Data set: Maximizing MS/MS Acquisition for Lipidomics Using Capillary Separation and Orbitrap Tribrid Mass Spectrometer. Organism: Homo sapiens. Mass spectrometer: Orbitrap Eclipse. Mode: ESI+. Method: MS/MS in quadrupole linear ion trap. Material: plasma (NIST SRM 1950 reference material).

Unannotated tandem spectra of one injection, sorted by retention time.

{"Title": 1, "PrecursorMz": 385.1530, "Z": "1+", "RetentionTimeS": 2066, "data": {"227.039": 10000,"225.139": 4121,"223.136": 3982,"241.075": 3438,"239.102": 2688,"166.994": 2487,"301.226": 2484,"225.976": 2474,"72.997": 2441,"220.971": 2386,"358.819": 2333,"91.053": 1871,"169.033": 1677,"227.889": 1523,"148.954": 1500,"299.073": 1486,"296.992": 1473,"240.143": 1453,"331.179": 1196,"229.142": 1192,"161.828": 1036,"150.966": 1024,"246.156": 1006,"369.100": 866,"315.154": 764,"56.926": 748,"283.142": 743,"74.956": 676}}

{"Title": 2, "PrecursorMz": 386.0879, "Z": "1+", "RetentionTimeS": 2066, "data": {"225.995": 10000,"224.961": 5591,"222.093": 5322,"240.036": 4961,"239.069": 4910,"221.101": 4734,"91.093": 3704,"149.015": 3315,"300.200": 3308,"227.063": 2844,"296.053": 2473,"74.012": 1976,"167.038": 1938,"73.079": 1698,"149.997": 1665,"228.003": 1576,"245.069": 1449,"299.110": 1313,"295.170": 1127,"299.721": 1066,"99.079": 1066,"262.910": 950,"327.237": 883,"218.958": 856,"92.071": 819,"314.326": 616,"355.764": 611,"217.002": 567}}

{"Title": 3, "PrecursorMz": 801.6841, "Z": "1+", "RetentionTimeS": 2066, "data": {"184.053": 10000,"185.065": 2079,"86.093": 531,"186.135": 327,"620.462": 314}}

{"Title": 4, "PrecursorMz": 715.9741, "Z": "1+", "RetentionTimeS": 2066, "data": {"512.971": 10000,"428.913": 9463,"386.730": 8281,"580.961": 6777,"485.830": 5820,"516.845": 5786,"594.080": 5288,"470.765": 5005,"523.910": 4255,"607.942": 4146,"442.792": 3340,"565.864": 3210,"544.917": 3076,"566.782": 2566,"401.841": 2532,"538.809": 2463,"443.781": 2461,"484.780": 2457,"356.665": 2350,"517.763": 2205,"400.663": 1956,"402.697": 1927,"385.965": 1915,"469.853": 1765,"183.997": 1713,"358.416": 1556,"427.843": 1552,"384.854": 1528}}

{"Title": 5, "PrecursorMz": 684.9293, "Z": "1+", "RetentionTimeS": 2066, "data": {"430.208": 10000,"355.985": 7747,"359.844": 7442,"359.103": 7378,"429.177": 5978,"360.174": 5822,"355.149": 5642,"239.197": 4775,"340.197": 4234,"73.014": 4222,"354.818": 4106,"429.797": 4000,"298.964": 3755,"666.657": 3496,"342.051": 3302,"300.069": 3272,"552.938": 3260,"225.125": 3045,"518.838": 2865,"420.227": 2706,"167.105": 2688,"491.029": 2370,"240.073": 2350,"439.396": 2203,"358.773": 2089,"621.084": 2014,"284.974": 1803,"401.848": 1646}}

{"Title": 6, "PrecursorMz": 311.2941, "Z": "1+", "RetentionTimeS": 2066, "data": {"239.090": 10000,"221.110": 7544,"225.006": 3582,"72.998": 1951,"91.128": 1605,"57.027": 1105,"68.987": 812,"226.968": 523,"109.126": 520,"293.163": 492,"111.104": 442,"95.107": 412,"83.053": 395,"54.999": 386,"85.000": 384,"81.022": 356,"134.992": 329,"123.047": 301}}

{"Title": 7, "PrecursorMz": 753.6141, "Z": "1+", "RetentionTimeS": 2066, "data": {"184.086": 10000,"185.070": 2808,"186.082": 1042,"570.603": 693,"86.089": 496}}

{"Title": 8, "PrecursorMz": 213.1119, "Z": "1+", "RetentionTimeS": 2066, "data": {"69.003": 10000,"56.981": 5853,"54.979": 5797,"99.029": 5179,"157.035": 4972,"97.051": 3054,"81.076": 3036,"141.110": 2980,"121.129": 2769,"171.057": 2675,"109.139": 2500,"111.094": 2486,"127.124": 2251,"83.007": 1998,"66.975": 1987,"94.975": 1928,"185.089": 1916,"126.075": 1908,"125.045": 1792,"107.127": 1731,"71.047": 1618,"129.015": 1432,"166.955": 1377,"73.005": 1344,"195.020": 1282,"93.002": 1258,"139.135": 1253,"137.117": 1249}}

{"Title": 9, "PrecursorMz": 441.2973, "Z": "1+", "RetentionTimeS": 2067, "data": {"99.030": 10000,"352.080": 2936,"381.305": 1499,"158.968": 1460,"181.062": 1147,"385.169": 1027,"265.208": 815,"153.060": 691,"56.889": 575,"97.077": 550,"329.138": 544,"81.061": 507,"68.963": 481,"102.042": 449,"341.269": 446,"198.956": 414,"123.139": 413,"247.198": 389,"111.060": 360,"315.215": 313,"245.910": 313,"203.248": 311,"283.139": 302}}

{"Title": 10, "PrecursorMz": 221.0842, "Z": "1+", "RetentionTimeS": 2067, "data": {"148.994": 10000,"72.986": 2091,"91.012": 2024,"93.059": 1292,"74.979": 862,"209.017": 615,"177.079": 589,"56.997": 529,"107.003": 503,"121.091": 481,"167.077": 400,"181.039": 399,"109.116": 370,"95.092": 352,"69.057": 350,"89.086": 345,"135.092": 339,"54.936": 322,"123.084": 316}}

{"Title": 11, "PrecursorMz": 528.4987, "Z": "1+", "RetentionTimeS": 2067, "data": {"184.076": 10000,"85.038": 8757,"103.982": 4831,"510.193": 2020,"402.734": 1420,"86.915": 1271,"133.153": 1165,"283.112": 1160,"56.941": 1145,"174.979": 1126,"257.961": 1088,"400.121": 1025,"328.368": 964,"402.233": 932,"484.052": 910,"177.222": 895,"373.909": 836,"403.141": 835,"120.927": 824,"149.051": 824,"309.285": 796,"416.482": 738,"451.982": 725,"445.204": 657,"350.019": 653,"210.123": 626,"134.942": 582,"266.833": 574}}

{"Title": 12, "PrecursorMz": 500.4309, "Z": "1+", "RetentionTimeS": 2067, "data": {"73.986": 10000,"202.985": 1631,"185.117": 436,"58.933": 406,"444.159": 338,"117.054": 320}}

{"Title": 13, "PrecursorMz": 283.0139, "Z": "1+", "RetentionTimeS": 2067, "data": {"142.051": 10000,"88.059": 3713,"54.913": 1066}}

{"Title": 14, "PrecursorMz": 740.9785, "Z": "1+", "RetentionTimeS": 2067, "data": {"183.969": 10000,"88.122": 3384,"535.944": 2979,"186.122": 1747,"451.867": 1295,"723.461": 1064,"699.151": 948,"125.147": 930,"493.828": 919,"185.129": 864,"508.812": 793,"414.914": 739,"340.362": 728,"238.879": 672,"617.524": 648,"493.020": 643,"299.048": 634,"184.796": 629,"424.977": 620,"358.327": 539,"522.890": 521,"397.665": 506,"618.004": 486,"482.409": 436,"388.945": 431,"439.325": 425,"451.548": 422,"366.947": 415}}

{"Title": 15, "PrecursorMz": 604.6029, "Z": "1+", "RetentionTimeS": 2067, "data": {"264.233": 10000,"299.223": 1018,"414.775": 814,"586.730": 729,"252.317": 597,"97.033": 583,"94.957": 565,"81.013": 449,"345.171": 421,"513.954": 403,"569.624": 393,"401.761": 388,"250.208": 385,"429.794": 378,"254.233": 374,"66.982": 350,"135.045": 316,"69.071": 314}}

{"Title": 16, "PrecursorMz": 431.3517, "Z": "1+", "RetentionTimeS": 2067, "data": {"167.020": 10000,"165.097": 3231,"361.076": 2854,"343.104": 2124,"73.056": 1917,"85.046": 1698,"207.048": 1695,"90.990": 1512,"166.148": 1510,"123.143": 1470,"119.034": 1347,"56.954": 1234,"97.098": 1121,"151.056": 1044,"359.885": 892,"329.224": 817,"181.146": 812,"342.142": 794,"71.077": 780,"80.911": 775,"403.337": 752,"82.996": 740,"202.167": 724,"342.778": 718,"132.928": 715,"189.183": 703,"148.998": 694,"98.967": 674}}

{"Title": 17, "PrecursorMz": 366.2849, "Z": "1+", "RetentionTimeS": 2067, "data": {"101.026": 10000,"56.913": 9328,"97.104": 8178,"58.944": 5000,"83.051": 4637,"141.974": 3602,"95.104": 3490,"120.992": 3382,"111.074": 3353,"331.269": 3309,"109.083": 3116,"349.117": 2992,"81.063": 2786,"157.081": 2490,"324.296": 2485,"191.195": 2079,"263.898": 2066,"284.296": 2008,"348.269": 1990,"348.674": 1881,"87.978": 1796,"177.152": 1753,"317.922": 1729,"285.175": 1568,"68.961": 1534,"318.249": 1385,"236.252": 1366,"125.130": 1251}}

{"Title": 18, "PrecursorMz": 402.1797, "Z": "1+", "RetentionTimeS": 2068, "data": {"225.989": 10000,"296.088": 9653,"224.984": 9648,"240.109": 7490,"98.978": 6826,"222.107": 6689,"239.067": 5903,"171.126": 4446,"300.007": 4304,"221.066": 3701,"149.000": 3481,"295.041": 3425,"314.028": 2467,"100.020": 2300,"149.990": 2177,"72.940": 2097,"298.967": 1930,"227.001": 1761,"167.036": 1758,"167.969": 1666,"228.008": 1569,"129.049": 1515,"91.127": 1481,"185.201": 1110,"313.117": 964,"156.964": 864,"282.061": 806,"184.890": 770}}

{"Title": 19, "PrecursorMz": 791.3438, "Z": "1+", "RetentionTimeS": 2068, "data": {"184.117": 10000,"315.309": 3696,"314.349": 2649,"775.403": 842,"651.351": 418}}

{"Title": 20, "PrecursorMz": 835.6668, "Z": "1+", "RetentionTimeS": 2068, "data": {"184.086": 10000,"652.683": 6431,"776.678": 4260,"185.127": 1772,"85.992": 1093,"146.913": 612,"630.717": 308}}

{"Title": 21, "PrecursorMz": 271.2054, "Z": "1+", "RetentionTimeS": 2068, "data": {"271.202": 10000,"56.959": 3306,"147.144": 2263,"109.107": 2179,"142.032": 2054,"88.026": 1545,"225.090": 1488,"97.136": 1487,"95.057": 1433,"211.059": 1353,"69.040": 1323,"123.163": 1099,"71.006": 1066,"197.159": 1036,"187.027": 1031,"135.124": 1013,"228.975": 1003,"252.985": 972,"130.118": 859,"189.169": 837,"85.078": 800,"170.956": 767,"81.035": 688,"200.971": 649,"183.055": 648,"66.952": 589,"175.219": 573,"172.989": 550}}

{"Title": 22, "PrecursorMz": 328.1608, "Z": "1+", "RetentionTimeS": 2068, "data": {"239.107": 10000,"221.077": 7241,"225.035": 3608,"98.962": 2025,"56.949": 1506,"233.889": 970,"175.038": 727,"72.945": 708,"252.249": 642,"310.016": 588,"153.922": 548,"90.998": 543,"232.767": 540,"69.078": 522,"83.113": 501,"97.009": 493,"71.098": 407,"311.382": 397,"153.055": 386,"226.891": 385,"310.378": 316,"225.876": 311,"251.048": 304}}

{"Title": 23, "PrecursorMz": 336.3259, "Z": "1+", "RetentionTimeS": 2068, "data": {"319.291": 10000,"111.120": 4454,"123.046": 4422,"88.978": 4117,"148.995": 4061,"95.095": 3502,"81.080": 3416,"202.219": 3250,"56.947": 2908,"150.920": 2516,"280.318": 2417,"177.083": 2377,"97.091": 2365,"119.043": 2250,"125.044": 2226,"137.046": 2115,"121.033": 2080,"276.309": 2029,"109.069": 1914,"136.096": 1890,"102.110": 1820,"100.134": 1759,"85.952": 1697,"164.978": 1691,"259.290": 1636,"146.981": 1594,"149.871": 1586,"301.186": 1514}}

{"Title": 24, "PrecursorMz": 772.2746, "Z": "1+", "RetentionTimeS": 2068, "data": {"315.342": 10000,"314.374": 5293,"592.552": 4055,"184.052": 3066,"716.568": 2444,"146.916": 2089,"509.921": 2024,"541.916": 1700,"578.011": 1617,"714.973": 1522,"570.584": 1436,"467.912": 1420,"513.788": 1332,"425.771": 1110,"604.957": 1061,"482.820": 850,"383.886": 715,"86.088": 714,"314.959": 540,"185.020": 480,"508.944": 464,"525.994": 462,"651.448": 432,"355.956": 427,"610.021": 424,"551.908": 418,"399.741": 373,"439.749": 322}}

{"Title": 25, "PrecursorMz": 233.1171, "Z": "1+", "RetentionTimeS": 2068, "data": {"56.951": 10000,"177.028": 4561,"191.126": 3927,"178.028": 3575,"58.993": 2995,"107.098": 2880,"105.088": 2700,"131.034": 2453,"145.071": 2189,"159.064": 1952,"187.125": 1741,"148.934": 1625,"215.008": 1614,"205.009": 1561,"163.109": 1540,"108.991": 1539,"175.136": 1534,"95.002": 1503,"68.989": 1345,"81.039": 1252,"133.089": 1203,"44.991": 1186,"101.088": 1100,"173.057": 1088,"93.063": 1064,"171.039": 1000,"119.083": 976,"74.037": 962}}

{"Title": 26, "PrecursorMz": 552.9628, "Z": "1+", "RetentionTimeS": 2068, "data": {"384.758": 10000,"426.808": 7568,"468.886": 4558,"510.975": 1958,"357.004": 1344,"240.059": 673,"241.012": 607,"239.043": 462,"223.076": 348,"227.061": 344,"372.094": 322}}

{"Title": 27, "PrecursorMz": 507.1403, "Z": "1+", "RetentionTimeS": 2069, "data": {"122.991": 10000,"381.755": 7983,"124.007": 3337,"423.894": 2666,"353.701": 2544,"423.470": 1265,"184.010": 1171,"465.959": 1041,"85.978": 928,"490.529": 928,"354.224": 921,"141.821": 869,"490.184": 829,"227.058": 711,"299.145": 652,"482.020": 608,"430.885": 607,"477.835": 582,"490.970": 576,"346.876": 549,"410.905": 538,"466.316": 502,"486.990": 493,"381.365": 477,"382.346": 475,"244.065": 468,"103.042": 454,"113.001": 445}}

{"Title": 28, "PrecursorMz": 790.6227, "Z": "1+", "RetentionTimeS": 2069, "data": {"184.040": 10000,"185.025": 2542,"186.009": 1237,"731.640": 547,"86.042": 508}}

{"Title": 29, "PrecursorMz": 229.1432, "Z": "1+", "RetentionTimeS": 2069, "data": {"100.108": 10000,"68.924": 1708,"114.113": 1050,"108.078": 1048,"54.920": 881,"151.008": 836,"87.987": 833,"115.128": 676,"95.039": 550,"83.013": 421,"56.924": 420,"81.033": 416,"183.094": 402,"105.016": 359,"109.102": 346,"145.008": 343,"131.062": 334,"142.086": 302}}

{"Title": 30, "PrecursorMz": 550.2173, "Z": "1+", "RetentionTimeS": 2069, "data": {"384.767": 10000,"426.844": 6162,"468.876": 4746,"356.658": 3154,"510.849": 1438,"240.138": 1088,"241.074": 1047,"372.119": 1033,"239.100": 889,"223.038": 858,"222.050": 760,"221.076": 639,"226.997": 598,"497.142": 591,"224.069": 577,"224.992": 529,"225.998": 518,"297.959": 482,"297.066": 467,"384.021": 456,"150.999": 445,"371.111": 400,"425.818": 382,"148.974": 354,"299.877": 352,"301.094": 302,"441.182": 300}}

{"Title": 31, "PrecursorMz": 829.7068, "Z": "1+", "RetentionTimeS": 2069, "data": {"184.126": 10000,"647.526": 2539,"566.459": 1135,"285.236": 992,"771.548": 980,"551.430": 768,"564.387": 721,"146.971": 604,"185.134": 602,"86.097": 536,"625.598": 508,"286.127": 468,"281.048": 456,"301.227": 440,"299.155": 424,"552.359": 424,"606.505": 418,"302.157": 393,"563.460": 381,"565.429": 375,"283.008": 375,"546.427": 316,"150.985": 312,"545.509": 308}}

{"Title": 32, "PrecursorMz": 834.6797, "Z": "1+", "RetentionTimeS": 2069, "data": {"184.047": 10000,"651.483": 1578,"86.023": 785,"775.551": 721,"146.827": 440,"629.585": 313}}

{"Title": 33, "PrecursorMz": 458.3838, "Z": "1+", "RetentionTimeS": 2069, "data": {"127.103": 10000,"308.256": 6699,"203.170": 6509,"199.154": 4265,"153.082": 1680,"70.945": 1211,"185.177": 1151,"108.976": 1077,"358.781": 991,"402.285": 982,"315.164": 961,"132.896": 936,"88.016": 894,"121.014": 872,"83.028": 667,"358.197": 641,"165.165": 632,"356.373": 576,"181.062": 547,"285.174": 523,"119.099": 516,"387.177": 496,"279.109": 477,"399.199": 469,"188.928": 465,"440.338": 464,"213.007": 417,"384.314": 411}}

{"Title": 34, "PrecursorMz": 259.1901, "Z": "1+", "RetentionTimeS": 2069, "data": {"122.996": 10000,"110.976": 6272,"101.075": 5815,"217.132": 5083,"71.083": 4713,"129.027": 4310,"56.957": 4298,"81.010": 4158,"135.092": 3709,"147.152": 3319,"203.083": 3313,"241.141": 3298,"109.118": 3071,"83.005": 2887,"99.071": 2872,"174.951": 2803,"54.987": 2591,"230.913": 2589,"157.139": 2479,"69.009": 2319,"199.107": 2138,"119.144": 2063,"42.972": 1989,"121.086": 1976,"58.888": 1925,"171.030": 1770,"133.066": 1677,"87.011": 1642}}

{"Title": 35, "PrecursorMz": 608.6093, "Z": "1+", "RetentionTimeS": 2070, "data": {"496.305": 10000,"313.382": 9232,"71.000": 4217,"85.107": 3806,"97.015": 3311,"440.279": 3265,"109.022": 3245,"95.074": 2937,"495.227": 2806,"552.352": 2629,"83.074": 2182,"81.005": 1872,"267.267": 1340,"590.732": 1338,"66.994": 1215,"573.498": 946,"96.120": 934,"337.199": 867,"68.989": 843,"84.110": 791,"466.829": 743,"137.071": 710,"382.761": 703,"455.286": 670,"104.097": 660,"354.690": 615,"151.155": 608,"439.110": 536}}

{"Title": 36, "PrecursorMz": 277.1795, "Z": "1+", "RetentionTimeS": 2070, "data": {"222.198": 10000,"57.003": 8950,"236.137": 7622,"60.001": 6123,"57.936": 4255,"109.028": 3699,"205.008": 3081,"162.099": 2842,"148.996": 2832,"204.229": 2539,"221.818": 2445,"180.103": 2383,"164.988": 2316,"190.160": 2198,"137.068": 2178,"260.311": 2120,"124.080": 2056,"261.030": 2030,"178.038": 1837,"194.128": 1759,"107.954": 1743,"95.094": 1738,"172.997": 1718,"151.056": 1653,"121.999": 1649,"160.035": 1578,"70.994": 1569,"172.185": 1489}}

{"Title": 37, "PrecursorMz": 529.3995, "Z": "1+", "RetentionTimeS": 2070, "data": {"184.037": 10000,"104.069": 6934,"511.416": 1680,"102.084": 888,"86.039": 366}}

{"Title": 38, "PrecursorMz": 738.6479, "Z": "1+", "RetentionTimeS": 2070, "data": {"184.009": 10000,"185.109": 1704,"86.085": 467}}

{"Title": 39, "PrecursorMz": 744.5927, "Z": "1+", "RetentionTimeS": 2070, "data": {"184.048": 10000,"185.057": 1527,"621.530": 1482,"604.669": 1090,"540.843": 502,"622.862": 405}}

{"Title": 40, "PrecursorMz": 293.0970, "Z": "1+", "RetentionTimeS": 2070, "data": {"122.983": 10000,"100.981": 6875,"148.969": 1597,"197.072": 1229,"56.912": 1211,"275.270": 989,"251.202": 701,"83.016": 675,"209.036": 670,"95.060": 648,"59.001": 615,"237.137": 602,"193.142": 494,"109.068": 482,"111.032": 435,"191.191": 431,"257.248": 430,"71.082": 422,"135.108": 403,"121.000": 388,"69.045": 371,"163.059": 339,"247.156": 327,"195.063": 309,"93.109": 306,"97.073": 302}}

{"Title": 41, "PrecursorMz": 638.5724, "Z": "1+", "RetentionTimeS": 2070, "data": {"620.725": 10000,"339.228": 4099,"603.555": 2487,"298.361": 1493,"340.310": 969,"582.176": 707,"266.242": 676,"265.265": 594,"264.216": 539,"284.283": 517,"602.723": 502,"95.035": 500,"280.235": 471,"337.251": 406,"316.238": 341}}

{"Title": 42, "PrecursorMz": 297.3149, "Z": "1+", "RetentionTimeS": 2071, "data": {"227.029": 10000,"54.925": 5493,"225.078": 4241,"56.941": 3774,"91.059": 3418,"72.934": 3179,"81.057": 3101,"283.040": 3057,"280.997": 2383,"68.904": 2374,"229.018": 2010,"226.019": 1996,"71.037": 1945,"97.056": 1931,"95.103": 1857,"83.057": 1730,"121.127": 1566,"85.020": 1556,"111.123": 1404,"93.078": 1367,"133.064": 1365,"135.017": 1255,"75.031": 1171,"109.072": 956,"139.176": 770,"59.007": 730,"199.130": 728,"123.067": 684}}

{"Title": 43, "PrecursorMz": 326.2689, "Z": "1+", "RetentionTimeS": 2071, "data": {"242.035": 10000,"58.980": 9128,"57.021": 5112,"121.084": 2880,"88.065": 2792,"182.943": 2493,"85.071": 2199,"71.091": 2075,"89.042": 1948,"61.979": 1809,"164.994": 1507,"308.276": 1391,"284.276": 1201,"240.000": 1145,"68.967": 1029,"147.025": 943,"149.040": 842,"111.086": 724,"94.957": 723,"208.993": 634,"100.129": 632,"60.055": 570,"255.161": 565,"154.012": 532,"99.113": 524,"230.092": 516,"141.978": 503,"116.952": 484}}

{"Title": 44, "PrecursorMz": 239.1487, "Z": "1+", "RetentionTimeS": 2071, "data": {"237.168": 10000,"57.018": 4382,"95.046": 4104,"220.092": 3774,"58.954": 3748,"134.993": 3398,"148.973": 3022,"97.116": 2469,"107.042": 2196,"181.162": 2017,"121.110": 2001,"137.036": 1975,"219.117": 1854,"177.062": 1689,"83.080": 1661,"162.992": 1661,"105.006": 1658,"142.032": 1537,"93.061": 1407,"111.093": 1350,"54.944": 1272,"195.128": 1181,"145.111": 1160,"191.149": 1002,"123.098": 975,"131.065": 930,"70.896": 913,"159.065": 903}}

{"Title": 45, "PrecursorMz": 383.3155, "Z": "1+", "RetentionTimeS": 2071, "data": {"327.062": 10000,"56.953": 2416,"95.045": 1443,"213.107": 1386,"196.998": 1292,"70.999": 1079,"81.085": 826,"356.047": 824,"109.125": 766,"267.229": 766,"123.026": 655,"66.922": 585,"97.068": 580,"69.042": 580,"83.058": 466,"111.134": 432,"347.179": 430,"365.076": 370,"137.027": 336,"327.672": 326,"127.060": 323,"233.044": 303,"150.926": 301}}

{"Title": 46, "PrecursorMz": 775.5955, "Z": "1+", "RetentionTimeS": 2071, "data": {"315.349": 10000,"592.642": 8916,"716.525": 6709,"775.604": 6616,"184.087": 6533,"146.936": 5239,"314.305": 4580,"570.616": 3982,"86.070": 2408,"510.986": 1608,"185.111": 1279,"542.921": 1035,"514.799": 858,"651.609": 835,"384.669": 753,"578.892": 659,"605.938": 580,"441.790": 465,"468.803": 429,"426.756": 412,"225.102": 407,"427.136": 379,"591.844": 378,"474.461": 372,"553.023": 340,"634.572": 321}}

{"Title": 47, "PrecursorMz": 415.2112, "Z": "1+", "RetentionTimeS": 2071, "data": {"119.077": 10000,"120.077": 6621,"346.098": 608,"73.971": 491,"151.073": 460,"147.009": 428,"72.950": 341,"128.987": 321,"135.093": 321,"85.068": 314,"110.950": 302}}

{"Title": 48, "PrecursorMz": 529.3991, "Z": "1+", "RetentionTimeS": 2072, "data": {"183.991": 10000,"104.048": 7061,"369.275": 3179,"185.071": 2659,"512.363": 1758,"105.044": 942,"512.738": 618,"86.034": 517,"225.205": 364,"389.276": 362,"457.450": 335,"462.828": 327,"408.065": 307}}

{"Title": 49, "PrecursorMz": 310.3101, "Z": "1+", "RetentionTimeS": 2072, "data": {"100.976": 10000,"58.979": 7358,"97.056": 6372,"56.993": 4729,"122.958": 3650,"149.021": 2944,"110.988": 2415,"265.202": 2253,"69.005": 2140,"275.152": 1857,"95.131": 1716,"59.988": 1611,"82.866": 1586,"71.050": 1481,"293.346": 1475,"81.042": 1460,"100.041": 1440,"84.923": 1399,"113.921": 1349,"54.931": 1293,"93.037": 1166,"125.138": 1031,"117.004": 954,"226.115": 941,"233.239": 926,"139.024": 917,"293.017": 917,"107.022": 860}}

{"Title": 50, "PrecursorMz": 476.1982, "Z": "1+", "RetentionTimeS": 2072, "data": {"142.052": 10000,"372.033": 5991,"227.019": 5078,"240.062": 4329,"226.008": 4016,"242.116": 3940,"222.062": 3911,"223.093": 3818,"223.913": 3340,"238.968": 2839,"297.183": 2786,"298.131": 2761,"461.177": 2698,"148.959": 2489,"301.895": 2363,"241.053": 2317,"227.896": 2031,"87.953": 1771,"225.159": 1694,"168.042": 1655,"370.230": 1514,"296.139": 1460,"300.833": 1421,"169.082": 1393,"229.142": 1384,"384.837": 1345,"228.246": 1343,"300.331": 1302}}

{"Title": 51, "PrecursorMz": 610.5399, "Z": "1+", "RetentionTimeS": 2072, "data": {"313.281": 10000,"577.589": 9922,"339.163": 8579,"264.186": 5225,"357.152": 2491,"380.740": 2208,"71.018": 1746,"355.149": 1670,"506.825": 1536,"368.289": 1388,"262.242": 1155,"548.997": 1051,"285.058": 1038,"311.304": 934,"380.336": 896,"220.945": 883,"478.536": 853,"223.109": 826,"479.471": 814,"507.232": 804,"109.072": 803,"72.947": 792,"464.747": 768,"522.036": 764,"386.856": 745,"69.087": 745,"516.852": 730,"556.424": 688}}
